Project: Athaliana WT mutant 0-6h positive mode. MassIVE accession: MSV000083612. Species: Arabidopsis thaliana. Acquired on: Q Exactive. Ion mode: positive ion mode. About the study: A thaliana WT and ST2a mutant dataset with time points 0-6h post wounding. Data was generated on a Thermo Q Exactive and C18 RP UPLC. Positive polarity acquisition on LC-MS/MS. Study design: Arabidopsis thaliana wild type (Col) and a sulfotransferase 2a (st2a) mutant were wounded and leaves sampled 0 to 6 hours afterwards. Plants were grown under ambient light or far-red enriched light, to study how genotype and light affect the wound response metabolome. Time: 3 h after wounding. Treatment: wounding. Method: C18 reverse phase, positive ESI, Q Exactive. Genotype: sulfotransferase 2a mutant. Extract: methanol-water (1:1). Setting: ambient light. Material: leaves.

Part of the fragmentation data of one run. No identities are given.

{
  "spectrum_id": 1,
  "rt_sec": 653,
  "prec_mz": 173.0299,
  "x": [122.0194,150.0142,99.0037,132.0037,97.0080,60.9871,78.9976,80.9932,173.0301,145.0352,104.0089,90.9037],
  "i": [100,91,51,20,12,10,9,9,7,6,5,4]
}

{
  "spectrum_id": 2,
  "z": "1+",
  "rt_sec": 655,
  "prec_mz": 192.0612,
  "x": [128.0194,100.0247,105.0036,86.9932,68.9827,146.0298,151.0352,118.0351,82.0142,110.0089,68.9527,136.0838,123.0405,174.1360],
  "i": [100,41,33,32,19,19,18,13,11,10,6,6,4,3]
}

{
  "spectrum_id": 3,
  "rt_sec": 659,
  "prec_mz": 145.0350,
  "x": [122.0194,60.9871,97.0080,78.9976,121.9663,62.9297,145.0351,104.0089],
  "i": [100,23,19,17,14,14,6,4]
}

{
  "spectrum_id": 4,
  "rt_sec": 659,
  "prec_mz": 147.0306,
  "x": [124.0150,97.0080,147.0308,64.9279,78.9975,142.0254,60.9871,123.9645,122.0194,99.0037],
  "i": [100,18,12,12,11,11,11,10,5,3]
}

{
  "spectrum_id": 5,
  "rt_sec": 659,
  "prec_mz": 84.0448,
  "x": [84.0449,56.0501,57.0342,51.0609],
  "i": [100,21,1,1]
}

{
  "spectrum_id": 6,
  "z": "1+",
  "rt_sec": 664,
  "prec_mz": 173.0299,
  "x": [122.0195,150.0143,99.0037,132.0037,80.9932,60.9871,104.0090,78.9976,97.0080,173.0301,90.9037,145.0351],
  "i": [100,81,46,22,14,13,9,8,6,5,4,3]
}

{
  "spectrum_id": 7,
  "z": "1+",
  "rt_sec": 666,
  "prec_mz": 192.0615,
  "x": [128.0194,100.0247,105.0036,86.9932,68.9828,146.0298,151.0352,82.0143,118.0351,110.0089,68.9527,123.0139,123.0407],
  "i": [100,45,33,27,16,15,13,12,10,10,6,5,4]
}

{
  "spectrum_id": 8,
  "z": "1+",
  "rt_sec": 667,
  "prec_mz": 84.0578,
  "x": [84.0561,56.0501,57.0342,58.9405,81.0740],
  "i": [100,59,3,3,3]
}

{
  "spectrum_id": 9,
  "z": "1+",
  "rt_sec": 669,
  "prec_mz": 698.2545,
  "x": [522.2231,490.1967,462.2017,523.2314,463.2101,491.2050,434.2068,225.1022,377.1735,327.1335,120.0810,494.2280,253.0968,211.0864],
  "i": [100,94,84,57,46,38,36,35,33,29,28,27,27,26]
}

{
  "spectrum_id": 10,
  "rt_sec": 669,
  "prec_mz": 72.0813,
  "x": [72.0814,55.0549,57.0580],
  "i": [100,44,15]
}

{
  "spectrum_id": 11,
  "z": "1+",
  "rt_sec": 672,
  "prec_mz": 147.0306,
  "x": [124.0151,97.0080,78.9976,147.0309,60.9871,123.9644,64.9279,142.0255,122.0194,99.0036],
  "i": [100,17,13,12,12,11,11,9,4,4]
}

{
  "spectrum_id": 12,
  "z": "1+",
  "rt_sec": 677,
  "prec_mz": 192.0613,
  "x": [128.0194,100.0247,105.0036,86.9932,68.9827,146.0297,151.0353,118.0351,82.0143,110.0089,123.0140,68.9526,123.0404,123.9644],
  "i": [100,44,35,30,18,17,15,13,11,10,5,4,4,3]
}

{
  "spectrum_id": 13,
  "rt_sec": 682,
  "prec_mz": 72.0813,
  "x": [72.0814,55.0549,57.0580],
  "i": [100,40,13]
}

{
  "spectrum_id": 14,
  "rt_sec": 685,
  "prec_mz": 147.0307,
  "x": [124.0151,97.0081,64.9279,123.9646,147.0309,78.9976,60.9871,142.0255,122.0195],
  "i": [100,19,14,13,13,12,12,10,5]
}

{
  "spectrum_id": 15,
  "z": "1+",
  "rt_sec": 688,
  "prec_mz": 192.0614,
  "x": [128.0194,100.0247,86.9932,105.0035,68.9827,146.0297,82.0144,151.0352,110.0089,118.0351,68.9528,123.0140],
  "i": [100,39,29,26,20,15,14,14,10,9,3,3]
}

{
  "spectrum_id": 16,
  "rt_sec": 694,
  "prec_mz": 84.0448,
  "x": [84.0449,56.0501,69.8773],
  "i": [100,16,1]
}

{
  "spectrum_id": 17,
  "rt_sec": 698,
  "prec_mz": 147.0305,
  "x": [124.0150,97.0080,123.9645,64.9279,147.0308,142.0254,78.9975,60.9871,122.0194],
  "i": [100,21,18,16,14,12,11,9,5]
}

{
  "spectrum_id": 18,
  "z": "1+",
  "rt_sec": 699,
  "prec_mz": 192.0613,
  "x": [128.0194,100.0247,105.0036,86.9932,68.9828,151.0352,146.0297,82.0143,118.0351,110.0089,68.9527,123.0404,123.0140],
  "i": [100,42,29,29,21,17,16,16,12,10,6,4,4]
}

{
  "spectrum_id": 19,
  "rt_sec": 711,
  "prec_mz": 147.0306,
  "x": [124.0151,64.9279,123.9645,97.0080,147.0309,78.9976,142.0254,60.9871,122.0194],
  "i": [100,26,25,21,15,12,10,10,4]
}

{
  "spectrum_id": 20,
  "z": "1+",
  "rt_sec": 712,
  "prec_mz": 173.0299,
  "x": [122.0194,150.0142,99.0037,132.0036,80.9932,60.9871,78.9976,97.0080,104.0090,173.0301,90.9037,145.0351,149.9403],
  "i": [100,88,45,22,13,11,9,8,8,8,8,5,3]
}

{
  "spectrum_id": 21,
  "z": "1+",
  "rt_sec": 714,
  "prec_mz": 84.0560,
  "x": [84.0561,56.0501,59.9114],
  "i": [100,68,3]
}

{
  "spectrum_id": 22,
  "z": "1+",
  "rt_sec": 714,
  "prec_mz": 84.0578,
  "x": [84.0561,56.0501,55.9671],
  "i": [100,62,2]
}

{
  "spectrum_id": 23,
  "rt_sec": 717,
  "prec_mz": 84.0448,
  "x": [84.0449,56.0502,57.0341,50.9503,74.8967],
  "i": [100,18,1,1,1]
}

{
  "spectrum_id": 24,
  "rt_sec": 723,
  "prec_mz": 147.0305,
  "x": [124.0150,64.9279,123.9644,97.0080,147.0308,78.9976,60.9871,142.0254,122.0193],
  "i": [100,26,26,21,15,13,11,9,4]
}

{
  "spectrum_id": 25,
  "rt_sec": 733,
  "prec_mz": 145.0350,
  "x": [122.0194,121.9663,62.9297,97.0080,60.9871,78.9976,145.0350,103.9559,93.0369],
  "i": [100,38,35,21,19,16,8,4,3]
}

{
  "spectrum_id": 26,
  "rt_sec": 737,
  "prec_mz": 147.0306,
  "x": [124.0151,64.9279,123.9645,97.0080,60.9871,147.0308,78.9976,142.0255,122.0194],
  "i": [100,21,20,19,13,13,11,10,5]
}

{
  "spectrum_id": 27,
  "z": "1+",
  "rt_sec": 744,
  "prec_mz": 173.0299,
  "x": [122.0194,150.0142,99.0037,132.0036,80.9932,60.9871,78.9976,173.0300,97.0080,90.9037,104.0090,145.0352,149.9403],
  "i": [100,84,44,19,11,10,9,9,9,7,7,6,4]
}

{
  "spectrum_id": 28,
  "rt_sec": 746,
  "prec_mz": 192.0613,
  "x": [128.0194,100.0247,105.0036,86.9932,151.0352,146.0298,68.9828,118.0352,82.0143,110.0090,68.9527,68.9434,123.0140,123.0405],
  "i": [100,43,36,29,18,15,15,12,12,10,7,5,4,4]
}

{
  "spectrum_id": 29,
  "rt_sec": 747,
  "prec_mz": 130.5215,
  "x": [85.0074,67.9355,126.9720,87.0046,113.9640,108.0232,77.9993,93.0371,76.0021,91.0547,72.9378,94.0126,81.0506,56.9654],
  "i": [100,51,27,24,23,20,18,11,9,9,6,6,5,5]
}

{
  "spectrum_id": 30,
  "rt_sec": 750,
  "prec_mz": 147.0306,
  "x": [124.0151,123.9645,64.9279,97.0080,147.0309,78.9976,60.9871,142.0255,122.0194,99.0037],
  "i": [100,20,19,18,13,12,12,10,5,3]
}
